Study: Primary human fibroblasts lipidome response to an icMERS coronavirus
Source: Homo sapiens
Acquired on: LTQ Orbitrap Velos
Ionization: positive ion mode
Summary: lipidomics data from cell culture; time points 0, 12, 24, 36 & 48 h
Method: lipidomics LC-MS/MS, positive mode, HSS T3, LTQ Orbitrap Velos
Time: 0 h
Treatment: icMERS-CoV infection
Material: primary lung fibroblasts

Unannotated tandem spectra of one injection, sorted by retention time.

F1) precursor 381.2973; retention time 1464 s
363.364 = 1000;
277.328 = 206;
126.955 = 176;
112.959 = 167;
291.338 = 98;
364.437 = 65;
321.367 = 64;
349.369 = 57;
350.381 = 56;
325.319 = 46;
269.207 = 42;
293.346 = 35;
139.084 = 31;
353.402 = 31

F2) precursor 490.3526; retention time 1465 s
473.374 = 1000;
347.192 = 181;
472.408 = 130;
434.350 = 63;
445.471 = 47;
417.476 = 35;
481.531 = 30;
378.465 = 30;
471.519 = 26;
446.391 = 23;
416.270 = 22

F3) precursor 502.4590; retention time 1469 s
390.420 = 1000;
363.400 = 394;
389.429 = 79;
140.061 = 70;
251.220 = 34;
485.494 = 20

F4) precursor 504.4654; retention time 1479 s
391.422 = 1000;
392.429 = 606;
364.385 = 364;
390.443 = 341;
365.388 = 195;
363.436 = 93;
141.065 = 58;
140.084 = 57;
486.501 = 56;
461.320 = 53;
251.237 = 48;
378.254 = 48;
459.528 = 44;
487.472 = 43

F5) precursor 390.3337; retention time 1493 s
372.304 = 1000;
306.300 = 279;
140.143 = 263;
251.230 = 259;
362.171 = 248;
373.372 = 230;
334.380 = 162;
264.222 = 131;
330.153 = 122;
277.289 = 105;
345.317 = 104;
278.229 = 100;
331.328 = 90;
247.230 = 89

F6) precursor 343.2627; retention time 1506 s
217.068 = 1000;
325.397 = 371;
287.180 = 182;
189.078 = 119;
285.191 = 44;
240.281 = 33;
259.155 = 25;
85.099 = 23;
149.017 = 20

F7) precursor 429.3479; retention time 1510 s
327.289 = 1000;
369.268 = 749;
341.096 = 540;
411.448 = 494;
318.981 = 432;
219.164 = 298;
412.432 = 276;
387.422 = 262;
359.141 = 191;
311.342 = 191;
295.367 = 145;
373.340 = 135;
370.378 = 127;
342.093 = 108

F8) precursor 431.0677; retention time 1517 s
98.984 = 1000;
311.294 = 511;
117.070 = 403;
208.953 = 201;
344.977 = 199;
375.174 = 140;
210.949 = 108;
296.197 = 102;
149.060 = 84;
326.965 = 76;
361.024 = 74;
312.297 = 67;
314.206 = 65;
415.032 = 61

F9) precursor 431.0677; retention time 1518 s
415.111 = 1000;
375.327 = 367;
413.469 = 334;
320.955 = 315;
311.337 = 308;
318.908 = 150;
343.147 = 83;
412.468 = 74;
309.302 = 68;
371.386 = 59;
370.331 = 58;
385.455 = 58;
373.457 = 53;
313.363 = 48

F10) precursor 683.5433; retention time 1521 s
665.787 = 1000;
429.144 = 912;
625.510 = 517;
610.498 = 275;
609.712 = 262;
371.276 = 245;
607.694 = 233;
298.103 = 227;
639.615 = 224;
647.639 = 215;
623.760 = 206;
666.660 = 199;
599.430 = 192;
569.542 = 174

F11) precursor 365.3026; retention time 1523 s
347.299 = 1000;
329.320 = 160;
96.886 = 156;
348.328 = 149;
309.127 = 115;
151.133 = 108;
123.057 = 105;
291.227 = 65;
263.238 = 60;
183.131 = 53;
243.214 = 49;
207.190 = 48;
189.126 = 46;
163.124 = 44

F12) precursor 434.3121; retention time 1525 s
236.115 = 1000;
235.158 = 744;
416.301 = 446;
417.288 = 381;
130.994 = 355;
399.300 = 192;
132.051 = 160;
376.382 = 155;
393.265 = 131;
322.971 = 105;
389.336 = 101;
320.838 = 88;
374.200 = 85;
325.009 = 80

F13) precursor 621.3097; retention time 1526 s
565.377 = 1000;
566.373 = 226;
603.577 = 86;
508.667 = 64;
612.939 = 54;
563.538 = 54;
509.513 = 49;
556.432 = 49;
604.600 = 46;
602.690 = 38;
545.592 = 32;
533.582 = 31;
536.173 = 28;
561.610 = 28

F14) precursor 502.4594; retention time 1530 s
390.340 = 1000;
363.310 = 434;
485.393 = 123;
484.530 = 115;
391.339 = 81;
389.356 = 77;
140.056 = 47;
251.195 = 29;
364.435 = 23

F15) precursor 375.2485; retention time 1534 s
301.191 = 1000;
357.318 = 345;
136.928 = 201;
258.302 = 189;
358.354 = 118;
319.216 = 91;
302.074 = 78;
231.140 = 55;
245.177 = 49;
193.035 = 49;
123.068 = 48;
149.051 = 46;
253.122 = 45;
179.121 = 45

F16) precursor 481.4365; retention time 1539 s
463.425 = 1000;
464.406 = 749;
421.437 = 231;
436.501 = 131;
445.475 = 115;
423.230 = 110;
341.414 = 108;
407.434 = 103;
203.049 = 74;
437.315 = 70;
365.371 = 68;
237.169 = 58;
438.860 = 54;
379.397 = 54

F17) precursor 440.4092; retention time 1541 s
356.233 = 1000;
128.954 = 499;
384.227 = 292;
291.194 = 267;
301.212 = 158;
140.144 = 145;
146.109 = 101;
110.105 = 93;
149.039 = 92;
171.882 = 90;
368.386 = 88;
404.917 = 87;
440.406 = 86;
208.155 = 84

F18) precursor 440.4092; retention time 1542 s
422.438 = 1000;
395.428 = 678;
423.504 = 627;
384.375 = 489;
356.378 = 348;
381.308 = 344;
380.365 = 326;
377.458 = 249;
385.335 = 162;
404.395 = 152;
301.277 = 132;
327.340 = 99;
431.839 = 94;
224.221 = 94

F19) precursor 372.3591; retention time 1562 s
98.035 = 1000;
354.360 = 890;
355.249 = 831;
283.297 = 685;
356.156 = 647;
327.407 = 476;
287.217 = 308;
316.316 = 220;
217.108 = 193;
315.287 = 180;
309.300 = 132;
312.241 = 128;
260.219 = 126;
233.167 = 123

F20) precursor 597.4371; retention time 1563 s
580.506 = 1000;
579.602 = 329;
537.575 = 73;
284.180 = 72;
525.420 = 72;
539.508 = 70;
311.375 = 52;
562.431 = 52;
227.987 = 48;
449.350 = 43;
461.547 = 43;
524.694 = 40;
359.148 = 40;
516.501 = 39

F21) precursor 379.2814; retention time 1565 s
361.373 = 1000;
334.360 = 784;
323.298 = 326;
319.272 = 172;
343.426 = 159;
362.341 = 153;
305.287 = 73;
291.230 = 64;
321.337 = 57;
295.287 = 48;
165.110 = 46;
257.298 = 45;
337.376 = 41;
109.106 = 40

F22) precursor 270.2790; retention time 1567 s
159.071 = 1000;
270.281 = 579;
253.255 = 200;
71.045 = 167;
215.151 = 88;
113.079 = 62;
229.218 = 50;
226.996 = 42;
154.095 = 42;
254.040 = 41;
186.093 = 38;
175.101 = 34;
197.151 = 33;
212.264 = 27

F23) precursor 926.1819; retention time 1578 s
570.350 = 1000;
552.358 = 993;
840.765 = 312;
867.770 = 281;
895.530 = 265;
909.403 = 259;
783.783 = 228;
869.267 = 227;
907.687 = 221;
841.587 = 218;
864.539 = 194;
839.604 = 185;
782.757 = 178;
571.488 = 174

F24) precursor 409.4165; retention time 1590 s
391.396 = 1000;
140.110 = 415;
363.419 = 195;
353.250 = 154;
392.370 = 145;
349.407 = 143;
287.306 = 134;
373.433 = 98;
335.330 = 96;
364.323 = 88;
149.014 = 76;
351.348 = 59;
377.437 = 54;
151.160 = 46

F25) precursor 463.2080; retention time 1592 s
224.979 = 1000;
463.208 = 450;
223.978 = 250;
461.193 = 199;
460.192 = 61;
459.177 = 60;
222.977 = 54;
208.984 = 36;
140.144 = 34;
207.975 = 31;
109.101 = 25;
123.117 = 22;
458.172 = 22

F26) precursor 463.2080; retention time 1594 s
445.440 = 1000;
446.298 = 232;
444.510 = 127;
403.422 = 125;
405.422 = 120;
407.324 = 104;
427.425 = 76;
417.453 = 74;
323.272 = 72;
376.364 = 63;
431.473 = 54;
419.358 = 51;
341.384 = 47;
402.464 = 47

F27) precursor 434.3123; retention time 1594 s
178.027 = 1000;
162.009 = 903;
179.035 = 539;
137.001 = 363;
163.004 = 320;
138.993 = 131;
120.982 = 94;
98.984 = 68;
184.074 = 51;
376.252 = 46;
109.100 = 44;
123.116 = 34;
221.839 = 33;
124.999 = 30

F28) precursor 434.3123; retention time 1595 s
178.101 = 1000;
416.471 = 691;
161.985 = 363;
376.443 = 301;
179.078 = 274;
322.995 = 251;
417.392 = 249;
389.463 = 238;
136.972 = 223;
406.464 = 187;
377.321 = 157;
321.047 = 119;
393.332 = 108;
335.680 = 89

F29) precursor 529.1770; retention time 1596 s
511.563 = 1000;
512.332 = 717;
444.134 = 249;
473.367 = 203;
466.421 = 161;
487.312 = 122;
155.084 = 111;
471.393 = 96;
510.345 = 91;
447.258 = 73;
403.279 = 60;
413.495 = 58;
497.314 = 57;
469.446 = 56

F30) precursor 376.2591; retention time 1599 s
358.373 = 1000;
293.313 = 182;
359.246 = 147;
292.326 = 123;
173.164 = 121;
313.220 = 109;
302.325 = 108;
316.354 = 99;
331.390 = 71;
320.313 = 70;
109.048 = 63;
136.023 = 63;
318.145 = 63;
330.381 = 60

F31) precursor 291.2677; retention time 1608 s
273.326 = 1000;
207.167 = 292;
123.139 = 129;
189.212 = 129;
221.202 = 101;
137.138 = 100;
235.269 = 93;
191.195 = 91;
111.112 = 85;
165.162 = 81;
205.264 = 80;
109.062 = 74;
149.141 = 70;
274.305 = 65

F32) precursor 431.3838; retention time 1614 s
244.073 = 1000;
173.074 = 279;
228.147 = 208;
209.102 = 142;
163.069 = 108;
226.113 = 91;
191.086 = 76;
198.134 = 49;
149.067 = 43;
131.049 = 42;
95.026 = 42;
227.128 = 40;
208.143 = 37;
107.033 = 35

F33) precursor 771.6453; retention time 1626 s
754.683 = 1000;
712.651 = 264;
753.475 = 145;
711.521 = 113;
686.449 = 96;
762.700 = 81;
659.429 = 79;
467.285 = 76;
713.713 = 73;
687.206 = 70;
763.588 = 68;
504.251 = 67;
398.303 = 62;
183.977 = 59

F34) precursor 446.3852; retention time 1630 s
430.162 = 1000;
428.456 = 810;
429.316 = 463;
391.358 = 269;
410.491 = 190;
389.442 = 163;
319.280 = 151;
373.288 = 147;
401.412 = 131;
411.352 = 105;
386.408 = 105;
390.325 = 94;
383.247 = 89;
355.372 = 80

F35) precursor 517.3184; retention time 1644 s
323.129 = 1000;
499.390 = 837;
321.120 = 519;
457.399 = 275;
117.059 = 156;
459.526 = 109;
439.271 = 108;
391.300 = 107;
377.372 = 99;
461.441 = 99;
403.420 = 95;
443.441 = 88;
473.344 = 85;
445.437 = 72

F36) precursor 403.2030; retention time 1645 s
347.184 = 1000;
385.435 = 86;
291.099 = 62;
348.139 = 47;
283.323 = 37

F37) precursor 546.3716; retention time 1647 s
487.449 = 1000;
529.523 = 786;
528.551 = 553;
486.504 = 132;
488.344 = 110;
501.502 = 89;
502.806 = 83;
457.822 = 80;
489.268 = 65;
278.083 = 62;
483.377 = 59;
380.430 = 53;
537.682 = 49;
461.485 = 47

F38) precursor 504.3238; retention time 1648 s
403.203 = 1000;
347.141 = 212;
459.266 = 118;
291.078 = 31

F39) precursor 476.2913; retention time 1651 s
459.369 = 1000;
441.274 = 408;
458.445 = 365;
420.353 = 166;
457.496 = 149;
385.304 = 91;
413.473 = 86;
364.373 = 73;
431.464 = 71;
403.262 = 64;
418.453 = 50;
432.282 = 48;
346.361 = 44;
444.368 = 43

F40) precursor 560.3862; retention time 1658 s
448.530 = 1000;
542.602 = 451;
501.545 = 369;
543.505 = 332;
515.578 = 156;
525.546 = 122;
497.562 = 99;
476.307 = 96;
475.277 = 91;
429.420 = 84;
502.558 = 81;
336.413 = 78;
441.331 = 76;
504.416 = 71

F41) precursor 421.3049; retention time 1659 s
376.336 = 1000;
403.437 = 693;
361.352 = 122;
347.368 = 64;
404.388 = 39;
193.207 = 37;
365.441 = 37;
333.415 = 33;
207.054 = 24;
377.174 = 23;
277.236 = 21

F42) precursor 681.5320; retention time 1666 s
510.369 = 1000;
184.073 = 425;
376.261 = 354;
594.422 = 328;
426.311 = 218;
384.230 = 105;
375.256 = 88;
511.303 = 83;
185.077 = 81;
292.198 = 61;
331.164 = 60;
612.208 = 58;
330.237 = 58;
529.947 = 57

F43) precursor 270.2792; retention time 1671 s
253.229 = 1000;
228.259 = 467;
252.220 = 270;
235.263 = 156;
224.277 = 66;
211.126 = 65;
123.044 = 44;
137.119 = 42;
254.036 = 41;
197.253 = 37;
167.921 = 34;
127.009 = 31;
199.013 = 26;
210.187 = 22

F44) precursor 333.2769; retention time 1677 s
315.355 = 1000;
149.000 = 330;
202.201 = 308;
189.159 = 170;
151.038 = 164;
165.189 = 148;
277.252 = 119;
191.144 = 118;
179.096 = 115;
316.255 = 112;
249.219 = 97;
135.107 = 89;
207.025 = 81;
169.123 = 71

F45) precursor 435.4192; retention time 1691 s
417.437 = 1000;
151.057 = 213;
109.026 = 115;
399.419 = 99;
193.137 = 90;
418.475 = 74;
123.025 = 66;
293.321 = 55;
379.263 = 54;
322.888 = 53;
191.121 = 53;
416.299 = 48;
313.348 = 47;
389.430 = 46

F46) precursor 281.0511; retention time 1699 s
263.226 = 1000;
224.965 = 228;
95.101 = 227;
97.040 = 180;
109.045 = 166;
123.081 = 165;
245.219 = 165;
179.112 = 129;
111.045 = 105;
151.103 = 103;
165.125 = 100;
239.007 = 99;
81.058 = 99;
207.131 = 96

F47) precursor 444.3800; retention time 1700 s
388.334 = 1000;
427.392 = 661;
429.330 = 331;
223.249 = 293;
387.473 = 287;
318.311 = 277;
384.359 = 261;
224.214 = 252;
386.469 = 234;
285.294 = 154;
359.234 = 148;
325.298 = 125;
425.711 = 102;
409.454 = 97

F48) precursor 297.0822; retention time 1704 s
281.061 = 1000;
279.229 = 381;
219.171 = 204;
265.303 = 121;
247.296 = 62;
237.191 = 50;
223.239 = 42;
251.272 = 41;
123.046 = 34;
205.173 = 32;
181.127 = 27;
239.266 = 27;
99.062 = 21;
97.117 = 20

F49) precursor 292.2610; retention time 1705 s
292.261 = 1000;
206.978 = 8;
205.850 = 6;
224.047 = 5

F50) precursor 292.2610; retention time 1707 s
248.298 = 1000;
236.198 = 993;
275.284 = 809;
124.043 = 644;
123.068 = 595;
179.182 = 544;
207.046 = 538;
166.124 = 520;
256.114 = 481;
150.086 = 466;
233.198 = 448;
264.284 = 357;
147.194 = 348;
151.193 = 330

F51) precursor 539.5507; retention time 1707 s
270.279 = 1000;
184.073 = 566;
104.107 = 208;
344.117 = 162;
185.077 = 86;
521.378 = 60;
234.918 = 59;
128.954 = 54;
105.110 = 42;
418.031 = 31;
154.119 = 28;
325.358 = 27;
345.123 = 27;
510.260 = 26

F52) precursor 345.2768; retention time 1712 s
327.366 = 1000;
205.247 = 281;
219.133 = 257;
287.233 = 230;
289.211 = 230;
177.123 = 201;
149.122 = 197;
275.114 = 188;
255.265 = 171;
223.196 = 145;
191.147 = 139;
283.267 = 136;
193.086 = 134;
163.116 = 131

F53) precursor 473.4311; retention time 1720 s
128.954 = 1000;
417.244 = 341;
123.080 = 315;
109.100 = 259;
268.825 = 257;
154.164 = 254;
320.333 = 249;
101.064 = 198;
392.338 = 197;
168.071 = 196;
113.079 = 195;
364.699 = 191;
383.049 = 186;
117.060 = 182

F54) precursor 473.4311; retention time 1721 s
455.501 = 1000;
417.177 = 460;
456.394 = 322;
415.464 = 120;
457.441 = 107;
228.157 = 84;
128.885 = 83;
429.496 = 83;
389.335 = 67;
417.795 = 67;
437.513 = 63;
331.385 = 60;
464.732 = 60;
413.463 = 57

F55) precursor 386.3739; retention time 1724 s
368.374 = 1000;
369.269 = 376;
341.336 = 149;
345.255 = 126;
217.159 = 111;
326.231 = 104;
330.284 = 103;
323.266 = 98;
312.262 = 92;
350.856 = 83;
163.160 = 68;
218.211 = 66;
358.314 = 65;
205.245 = 65

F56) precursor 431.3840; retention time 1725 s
245.198 = 1000;
244.171 = 905;
228.179 = 626;
229.180 = 553;
227.164 = 214;
174.122 = 188;
173.093 = 179;
210.180 = 135;
209.160 = 118;
199.238 = 116;
164.137 = 95;
163.125 = 93;
415.345 = 93;
273.306 = 92

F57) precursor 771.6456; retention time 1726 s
712.637 = 1000;
713.632 = 714;
754.705 = 617;
244.107 = 534;
753.527 = 511;
184.146 = 485;
228.279 = 381;
740.646 = 368;
686.356 = 365;
398.239 = 308;
711.431 = 298;
442.498 = 287;
503.336 = 231;
634.311 = 228

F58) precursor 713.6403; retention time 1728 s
328.308 = 1000;
653.339 = 227;
695.603 = 175;
184.075 = 148;
650.379 = 145;
655.354 = 141;
629.314 = 121;
696.434 = 108;
677.968 = 100;
628.282 = 83;
664.579 = 81;
228.168 = 67;
670.306 = 65;
669.494 = 61

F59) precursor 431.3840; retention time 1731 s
244.136 = 1000;
228.166 = 586;
173.079 = 211;
311.316 = 153;
227.141 = 141;
163.074 = 123;
198.144 = 119;
209.120 = 112;
226.155 = 97;
181.096 = 95;
175.148 = 78;
193.136 = 72;
191.096 = 60;
211.154 = 55

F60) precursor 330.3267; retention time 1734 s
313.345 = 1000;
312.385 = 664;
311.357 = 73;
268.289 = 34;
314.127 = 21

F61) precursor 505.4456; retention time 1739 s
393.345 = 1000;
281.187 = 279;
488.395 = 50;
487.462 = 47;
351.358 = 37;
394.321 = 27;
240.143 = 22;
239.212 = 21

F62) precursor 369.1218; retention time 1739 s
149.045 = 1000;
281.051 = 486;
299.062 = 441;
340.357 = 403;
147.066 = 172;
167.055 = 153;
341.360 = 111;
225.043 = 43;
95.085 = 24;
109.101 = 21

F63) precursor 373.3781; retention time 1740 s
151.042 = 1000;
149.045 = 853;
149.059 = 842;
246.960 = 579;
128.954 = 566;
316.672 = 547;
241.956 = 542;
284.269 = 505;
129.901 = 473;
107.044 = 466;
180.886 = 450;
275.324 = 440;
237.898 = 437;
111.930 = 406

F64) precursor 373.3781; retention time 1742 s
355.388 = 1000;
285.211 = 558;
283.152 = 521;
289.341 = 375;
357.193 = 312;
356.384 = 309;
328.389 = 255;
317.322 = 227;
203.221 = 216;
191.180 = 210;
284.103 = 205;
329.221 = 182;
189.182 = 179;
303.194 = 177

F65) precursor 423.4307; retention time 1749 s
140.041 = 1000;
377.421 = 921;
405.434 = 583;
349.404 = 184;
406.452 = 171;
367.300 = 147;
350.406 = 84;
363.443 = 79;
387.446 = 77;
378.418 = 46;
311.203 = 40;
365.430 = 33;
366.432 = 32;
321.314 = 28

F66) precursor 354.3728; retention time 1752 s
354.372 = 1000;
336.337 = 822;
337.256 = 238;
294.346 = 140;
319.333 = 139;
309.376 = 133;
312.355 = 52;
295.323 = 47;
103.001 = 47;
281.211 = 43;
175.126 = 33;
324.390 = 30;
165.128 = 26;
265.296 = 26

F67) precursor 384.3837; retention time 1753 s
366.373 = 1000;
356.380 = 235;
296.293 = 43;
254.248 = 42;
240.232 = 40;
282.278 = 35;
268.265 = 24;
340.356 = 24;
324.327 = 24

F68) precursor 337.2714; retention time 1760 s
307.338 = 1000;
319.321 = 906;
151.171 = 166;
281.329 = 107;
306.382 = 101;
207.190 = 83;
95.024 = 76;
123.042 = 74;
137.125 = 70;
179.213 = 67;
225.152 = 62;
111.075 = 57;
249.193 = 55;
211.162 = 50

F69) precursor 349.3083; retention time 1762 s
291.327 = 1000;
303.366 = 965;
293.130 = 659;
151.038 = 643;
237.235 = 601;
313.357 = 561;
233.143 = 533;
205.260 = 481;
163.130 = 471;
251.244 = 440;
219.275 = 431;
123.071 = 420;
209.158 = 418;
307.184 = 350

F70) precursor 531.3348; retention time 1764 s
475.260 = 1000;
309.161 = 177;
441.254 = 88;
419.196 = 64;
443.234 = 46;
446.354 = 40;
471.282 = 36;
472.290 = 36;
139.164 = 27;
347.857 = 27;
338.970 = 26;
286.069 = 25;
172.172 = 24;
239.146 = 23

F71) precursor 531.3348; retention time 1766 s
475.286 = 1000;
513.491 = 178;
441.358 = 73;
471.335 = 60;
446.244 = 53;
473.375 = 38;
472.334 = 33;
401.290 = 33;
514.477 = 28;
495.559 = 25;
400.360 = 24;
497.492 = 21;
418.897 = 21

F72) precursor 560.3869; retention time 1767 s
542.810 = 1000;
543.573 = 479;
515.511 = 326;
541.578 = 299;
473.391 = 241;
501.553 = 230;
525.400 = 213;
500.479 = 180;
514.734 = 149;
497.526 = 146;
475.341 = 112;
499.861 = 111;
518.271 = 91;
400.347 = 88

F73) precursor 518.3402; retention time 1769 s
417.219 = 1000;
473.281 = 534;
361.156 = 157;
117.070 = 22

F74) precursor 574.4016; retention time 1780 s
557.480 = 1000;
515.374 = 230;
556.474 = 185;
357.311 = 122;
539.258 = 119;
516.401 = 72;
489.140 = 71;
555.678 = 53;
529.531 = 41;
514.400 = 38;
511.517 = 37;
297.285 = 36;
475.449 = 34;
419.315 = 33

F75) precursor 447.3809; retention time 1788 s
429.372 = 1000;
431.138 = 444;
289.094 = 343;
140.999 = 311;
430.523 = 285;
389.258 = 188;
307.222 = 159;
403.403 = 135;
387.240 = 133;
365.202 = 105;
391.400 = 101;
226.240 = 99;
373.303 = 93;
85.066 = 84

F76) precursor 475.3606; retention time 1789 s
195.138 = 1000;
196.142 = 679;
419.226 = 261;
363.163 = 127;
418.223 = 80;
362.160 = 70;
222.977 = 70;
475.358 = 49;
109.101 = 47;
151.148 = 45;
139.075 = 44;
332.192 = 36;
149.132 = 32;
152.152 = 27

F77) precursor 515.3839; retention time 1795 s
497.593 = 1000;
459.311 = 433;
496.980 = 299;
498.400 = 254;
457.309 = 238;
455.296 = 213;
470.501 = 202;
441.410 = 117;
439.517 = 107;
452.504 = 105;
361.386 = 103;
506.257 = 97;
431.163 = 88;
367.299 = 87

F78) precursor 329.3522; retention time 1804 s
301.375 = 1000;
253.060 = 245;
273.200 = 209;
251.125 = 185;
312.343 = 172;
175.140 = 107;
255.229 = 88;
217.177 = 59;
189.138 = 51;
209.202 = 51;
245.253 = 42;
283.332 = 39;
274.294 = 38;
269.234 = 36

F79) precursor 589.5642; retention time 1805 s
306.313 = 1000;
502.536 = 161;
571.644 = 133;
531.410 = 39;
529.258 = 33;
572.713 = 30

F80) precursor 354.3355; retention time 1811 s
336.368 = 1000;
326.336 = 633;
295.309 = 241;
99.985 = 120;
88.075 = 70;
337.328 = 68;
284.343 = 56;
226.276 = 37;
312.313 = 25;
267.030 = 24;
175.128 = 24;
318.398 = 24;
103.059 = 22

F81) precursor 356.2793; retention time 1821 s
338.374 = 1000;
295.345 = 141;
339.414 = 79;
328.309 = 51;
312.373 = 41;
249.214 = 39;
314.286 = 36;
271.988 = 28;
267.717 = 24

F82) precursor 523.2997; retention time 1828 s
401.231 = 1000;
325.195 = 435;
116.973 = 130;
309.214 = 119;
193.040 = 111;
221.071 = 92;
505.491 = 59;
297.230 = 31;
445.347 = 26;
323.349 = 22;
463.421 = 22

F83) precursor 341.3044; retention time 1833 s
341.307 = 1000;
285.240 = 768;
267.299 = 411;
323.302 = 387;
95.106 = 217;
97.103 = 200;
109.059 = 166;
228.242 = 152;
111.062 = 137;
123.073 = 135;
137.075 = 127;
81.075 = 122;
83.049 = 116;
170.047 = 93

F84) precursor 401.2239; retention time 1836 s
345.163 = 1000;
311.295 = 167;
383.308 = 63;
346.182 = 41;
193.095 = 25;
382.371 = 24;
289.167 = 23

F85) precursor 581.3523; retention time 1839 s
563.580 = 1000;
564.541 = 590;
521.424 = 519;
523.406 = 405;
562.892 = 385;
525.228 = 277;
549.572 = 274;
551.399 = 252;
496.292 = 200;
497.110 = 198;
491.455 = 193;
567.207 = 174;
278.160 = 160;
504.537 = 155

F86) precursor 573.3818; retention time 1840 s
555.505 = 1000;
515.400 = 643;
461.385 = 516;
513.387 = 370;
537.578 = 364;
435.502 = 265;
528.453 = 263;
411.351 = 262;
556.493 = 209;
485.505 = 170;
475.445 = 166;
387.898 = 137;
546.396 = 134;
462.454 = 131

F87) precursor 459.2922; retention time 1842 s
403.231 = 1000;
402.227 = 296;
459.298 = 196;
347.168 = 29;
401.225 = 21

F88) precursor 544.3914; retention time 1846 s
457.313 = 1000;
526.327 = 910;
527.367 = 676;
509.439 = 378;
486.457 = 282;
497.380 = 236;
459.280 = 223;
485.460 = 178;
403.935 = 154;
516.470 = 141;
415.937 = 129;
412.482 = 109;
499.780 = 109;
405.368 = 98

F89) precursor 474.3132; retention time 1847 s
418.279 = 1000;
457.351 = 458;
362.151 = 105;
417.328 = 21

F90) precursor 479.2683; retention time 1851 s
461.495 = 1000;
462.427 = 497;
419.414 = 346;
423.455 = 142;
405.465 = 133;
421.479 = 122;
443.718 = 114;
420.440 = 79;
435.949 = 67;
433.471 = 67;
444.458 = 64;
138.074 = 61;
381.416 = 60;
392.434 = 54

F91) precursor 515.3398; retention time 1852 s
459.265 = 1000;
441.254 = 327;
403.204 = 241;
347.142 = 76;
360.425 = 60;
368.933 = 59;
94.033 = 58;
223.157 = 56;
323.958 = 56;
260.193 = 56;
391.020 = 55;
113.076 = 52;
433.353 = 51;
172.971 = 47
